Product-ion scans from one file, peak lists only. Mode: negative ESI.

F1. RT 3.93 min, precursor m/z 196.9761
{"msms": [[196.976,100]]}

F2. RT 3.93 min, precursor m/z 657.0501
{"msms": [[202.079,4],[299.020,13],[317.030,100],[657.050,28]]}

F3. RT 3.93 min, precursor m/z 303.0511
{"msms": [[299.057,5],[303.051,100]]}

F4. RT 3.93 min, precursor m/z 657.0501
{"msms": [[299.019,12],[317.030,100],[657.049,35]]}

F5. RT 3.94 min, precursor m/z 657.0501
{"msms": [[317.030,100],[318.034,17]]}

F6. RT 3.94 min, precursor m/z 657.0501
{"msms": [[243.030,8],[271.025,21],[287.020,9],[288.027,5],[299.020,67],[317.030,100]]}

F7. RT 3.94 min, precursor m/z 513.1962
{"msms": [[512.193,100],[513.196,29]]}

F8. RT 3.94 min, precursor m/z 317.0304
{"msms": [[313.035,1],[317.030,100]]}

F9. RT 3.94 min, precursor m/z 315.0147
{"msms": [[315.015,100]]}

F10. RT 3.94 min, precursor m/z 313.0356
{"msms": [[313.036,100]]}

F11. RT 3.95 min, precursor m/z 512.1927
{"msms": [[223.061,87],[512.192,100]]}

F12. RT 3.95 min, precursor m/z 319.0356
{"msms": [[202.079,4],[273.031,2],[289.026,2],[301.025,14],[319.036,100]]}

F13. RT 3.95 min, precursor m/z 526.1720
{"msms": [[526.172,100]]}

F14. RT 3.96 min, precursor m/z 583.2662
{"msms": [[583.266,100]]}

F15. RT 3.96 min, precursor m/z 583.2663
{"msms": [[95.014,12],[121.030,12],[123.009,100],[124.017,20],[133.030,8],[202.079,11],[209.082,10],[259.109,20],[260.117,12],[261.124,12],[428.122,18],[497.194,42],[514.198,25],[583.267,58]]}

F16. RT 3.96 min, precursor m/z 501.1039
{"msms": [[501.104,100]]}

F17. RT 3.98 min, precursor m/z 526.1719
{"msms": [[150.032,7],[153.056,6],[189.043,21],[223.061,16],[457.101,8],[526.173,100]]}

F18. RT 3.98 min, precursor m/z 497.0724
{"msms": [[497.073,100]]}

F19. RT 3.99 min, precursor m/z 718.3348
{"msms": [[718.335,100]]}

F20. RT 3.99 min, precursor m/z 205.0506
{"msms": [[163.040,9],[205.051,100]]}

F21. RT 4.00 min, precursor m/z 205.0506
{"msms": [[205.051,100]]}

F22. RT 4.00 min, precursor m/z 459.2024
{"msms": [[459.202,100]]}

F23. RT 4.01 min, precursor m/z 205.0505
{"msms": [[163.040,10],[205.051,100]]}

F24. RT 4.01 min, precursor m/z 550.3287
{"msms": [[550.329,100]]}

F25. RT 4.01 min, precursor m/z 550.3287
{"msms": [[177.092,16],[202.079,7],[304.167,83],[481.258,100],[550.329,50]]}

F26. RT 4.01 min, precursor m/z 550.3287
{"msms": [[177.092,18],[304.167,95],[481.258,100],[550.329,48]]}

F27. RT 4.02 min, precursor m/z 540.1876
{"msms": [[540.188,100]]}

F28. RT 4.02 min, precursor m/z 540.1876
{"msms": [[153.056,11],[223.061,46],[247.049,12],[540.188,100]]}

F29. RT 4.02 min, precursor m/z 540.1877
{"msms": [[223.061,51],[540.187,100]]}

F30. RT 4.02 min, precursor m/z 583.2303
{"msms": [[583.230,100]]}

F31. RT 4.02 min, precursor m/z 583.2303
{"msms": [[123.009,81],[202.079,36],[209.082,26],[302.091,39],[428.125,23],[497.198,59],[514.158,100]]}

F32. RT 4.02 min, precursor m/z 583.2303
{"msms": [[202.079,7],[294.098,14],[514.159,33],[583.229,100]]}

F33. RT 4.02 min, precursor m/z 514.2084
{"msms": [[225.077,100],[514.208,67]]}

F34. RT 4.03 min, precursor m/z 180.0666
{"msms": [[89.024,22],[101.025,24],[180.066,100]]}

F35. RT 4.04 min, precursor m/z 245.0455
{"msms": [[245.046,100]]}

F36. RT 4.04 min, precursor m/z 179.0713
{"msms": [[179.071,100]]}

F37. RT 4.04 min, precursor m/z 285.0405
{"msms": [[285.040,100]]}

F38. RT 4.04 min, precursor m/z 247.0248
{"msms": [[247.025,100]]}

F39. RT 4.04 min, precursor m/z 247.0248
{"msms": [[247.025,100]]}

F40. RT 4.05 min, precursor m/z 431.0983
{"msms": [[431.098,100]]}

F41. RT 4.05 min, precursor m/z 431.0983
{"msms": [[139.040,15],[431.098,100]]}

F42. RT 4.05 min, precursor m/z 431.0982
{"msms": [[403.031,24],[431.099,100]]}

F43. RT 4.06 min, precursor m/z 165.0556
{"msms": [[163.061,55],[165.056,100]]}

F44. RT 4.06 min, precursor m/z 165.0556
{"msms": [[164.488,14],[164.985,11],[165.056,100]]}

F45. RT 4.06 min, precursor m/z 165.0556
{"msms": [[164.488,25],[164.985,20],[165.056,100]]}

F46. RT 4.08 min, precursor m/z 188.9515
{"msms": [[79.957,5],[188.952,100]]}

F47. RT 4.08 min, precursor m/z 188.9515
{"msms": [[188.952,100],[188.984,18]]}

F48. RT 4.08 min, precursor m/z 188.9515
{"msms": [[188.952,100],[188.985,22]]}

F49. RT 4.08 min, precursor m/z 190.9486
{"msms": [[188.952,100],[190.949,66]]}

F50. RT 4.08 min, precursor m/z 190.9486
{"msms": [[190.949,100],[191.037,5]]}

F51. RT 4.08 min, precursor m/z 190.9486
{"msms": [[190.948,100],[191.035,35]]}

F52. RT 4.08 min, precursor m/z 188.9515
{"msms": [[188.952,100],[188.984,16]]}

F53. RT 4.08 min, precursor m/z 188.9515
{"msms": [[188.952,100],[188.985,28]]}

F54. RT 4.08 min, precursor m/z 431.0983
{"msms": [[299.202,27],[431.098,100]]}

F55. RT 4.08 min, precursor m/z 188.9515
{"msms": [[79.957,8],[188.952,100]]}

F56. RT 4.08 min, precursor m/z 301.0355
{"msms": [[301.035,100]]}

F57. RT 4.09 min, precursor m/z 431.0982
{"msms": [[431.025,12],[431.098,100]]}

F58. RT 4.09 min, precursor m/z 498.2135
{"msms": [[431.098,100],[432.102,22],[433.104,4],[498.213,25]]}

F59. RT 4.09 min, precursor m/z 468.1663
{"msms": [[468.166,100]]}

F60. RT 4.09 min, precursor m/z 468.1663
{"msms": [[136.988,40],[153.056,19],[175.027,100],[223.061,76]]}

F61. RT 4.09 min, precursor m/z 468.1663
{"msms": [[153.056,21],[175.027,100],[223.061,25]]}

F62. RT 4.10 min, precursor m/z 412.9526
{"msms": [[105.034,13],[108.022,10],[126.905,100],[133.029,6],[177.019,32],[202.079,5],[234.926,14],[242.058,4],[368.962,6]]}

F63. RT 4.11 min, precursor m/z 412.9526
{"msms": [[412.953,100]]}

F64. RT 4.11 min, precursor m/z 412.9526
{"msms": [[108.022,8],[126.905,100],[177.019,76],[202.079,5],[234.926,27],[242.058,8],[260.905,5],[368.963,35],[412.952,43]]}

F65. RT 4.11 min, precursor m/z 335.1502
{"msms": [[335.150,100]]}

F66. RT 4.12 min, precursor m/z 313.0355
{"msms": [[313.035,100]]}

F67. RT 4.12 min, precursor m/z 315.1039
{"msms": [[315.104,100]]}

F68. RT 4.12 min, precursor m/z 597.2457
{"msms": [[528.171,100]]}

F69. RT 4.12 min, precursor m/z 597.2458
{"msms": [[597.246,100]]}

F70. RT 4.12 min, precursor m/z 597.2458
{"msms": [[223.061,9],[260.117,8],[528.176,25],[597.246,100]]}

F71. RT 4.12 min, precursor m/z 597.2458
{"msms": [[528.139,100]]}

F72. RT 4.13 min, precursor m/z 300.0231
{"msms": [[299.020,100],[300.023,17]]}

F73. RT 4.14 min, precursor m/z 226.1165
{"msms": [[225.113,100],[226.117,13]]}

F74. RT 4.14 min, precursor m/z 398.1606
{"msms": [[398.161,100]]}

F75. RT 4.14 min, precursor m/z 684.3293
{"msms": [[684.329,100]]}

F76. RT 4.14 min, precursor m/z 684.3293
{"msms": [[615.260,78],[684.332,100]]}

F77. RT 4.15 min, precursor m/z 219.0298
{"msms": [[191.035,5],[219.030,100]]}

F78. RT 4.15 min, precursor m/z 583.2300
{"msms": [[583.230,100]]}

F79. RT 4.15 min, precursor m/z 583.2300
{"msms": [[202.079,9],[294.099,19],[302.092,22],[332.079,5],[514.160,40],[583.231,100]]}

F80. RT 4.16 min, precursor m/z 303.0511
{"msms": [[303.051,100]]}

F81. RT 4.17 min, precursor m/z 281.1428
{"msms": [[281.143,100]]}

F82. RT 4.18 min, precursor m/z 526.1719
{"msms": [[526.171,100]]}

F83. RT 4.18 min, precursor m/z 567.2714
{"msms": [[567.271,100]]}

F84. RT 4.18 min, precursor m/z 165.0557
{"msms": [[163.061,4],[165.056,100]]}

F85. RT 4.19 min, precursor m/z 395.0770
{"msms": [[395.077,100]]}

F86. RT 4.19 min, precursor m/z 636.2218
{"msms": [[636.222,100]]}

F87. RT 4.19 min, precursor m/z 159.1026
{"msms": [[159.103,100]]}

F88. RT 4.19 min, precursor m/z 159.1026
{"msms": [[113.097,35],[159.103,100]]}

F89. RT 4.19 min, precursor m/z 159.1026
{"msms": [[113.097,34],[159.103,100]]}

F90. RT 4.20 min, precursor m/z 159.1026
{"msms": [[113.097,35],[159.103,100]]}

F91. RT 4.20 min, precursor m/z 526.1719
{"msms": [[189.043,18],[223.061,15],[457.100,12],[526.172,100]]}
